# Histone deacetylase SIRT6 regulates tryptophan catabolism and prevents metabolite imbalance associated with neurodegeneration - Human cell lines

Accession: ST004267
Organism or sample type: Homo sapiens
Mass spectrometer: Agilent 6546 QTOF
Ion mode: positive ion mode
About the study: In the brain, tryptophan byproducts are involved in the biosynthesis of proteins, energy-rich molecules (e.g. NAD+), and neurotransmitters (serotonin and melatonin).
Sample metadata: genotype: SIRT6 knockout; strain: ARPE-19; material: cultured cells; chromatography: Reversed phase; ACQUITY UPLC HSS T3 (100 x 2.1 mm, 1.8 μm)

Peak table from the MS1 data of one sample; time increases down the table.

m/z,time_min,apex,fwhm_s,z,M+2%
799.694,8.06,2.7e4,10,-,-
909.779,8.06,2.7e4,9,-,-
860.900,8.06,2.5e4,10,-,-
835.159,8.06,2.4e4,6,-,-
848.365,8.06,2.0e4,10,-,-
987.676,8.06,2.0e4,8,-,-
932.708,8.09,1.5e5,14,-,-
933.355,8.09,1.5e5,14,1,-
992.561,8.09,1.3e5,15,1,-
990.874,8.09,1.2e5,14,1,69
881.056,8.09,1.2e5,16,3,-
992.812,8.09,1.0e5,14,1,-
933.413,8.09,1.0e5,14,1,-
992.499,8.09,1.0e5,16,2,-
932.645,8.09,9.5e4,15,-,-
881.001,8.09,8.6e4,14,3,-
881.502,8.09,8.5e4,16,1,-
993.062,8.09,7.4e4,14,1,-
933.473,8.09,7.2e4,15,1,-
881.558,8.09,6.3e4,15,-,-
880.945,8.09,5.4e4,14,-,-
934.530,8.09,5.0e4,14,-,-
861.131,8.09,4.8e4,13,-,-
933.530,8.09,4.7e4,13,-,-
660.130,8.09,4.1e4,5,-,-
846.939,8.09,4.1e4,9,-,-
934.646,8.09,3.9e4,15,-,-
881.613,8.09,3.9e4,14,-,-
934.706,8.09,3.8e4,15,-,-
934.589,8.09,3.7e4,16,-,-
834.896,8.09,3.7e4,15,-,-
934.765,8.09,3.5e4,18,-,-
835.054,8.09,3.4e4,11,-,-
835.002,8.09,3.4e4,14,-,-
934.890,8.09,3.3e4,26,-,-
880.889,8.09,3.1e4,16,-,-
861.284,8.09,3.0e4,9,-,-
933.590,8.09,2.9e4,15,-,-
834.739,8.09,2.9e4,13,-,-
934.943,8.09,2.7e4,14,-,-
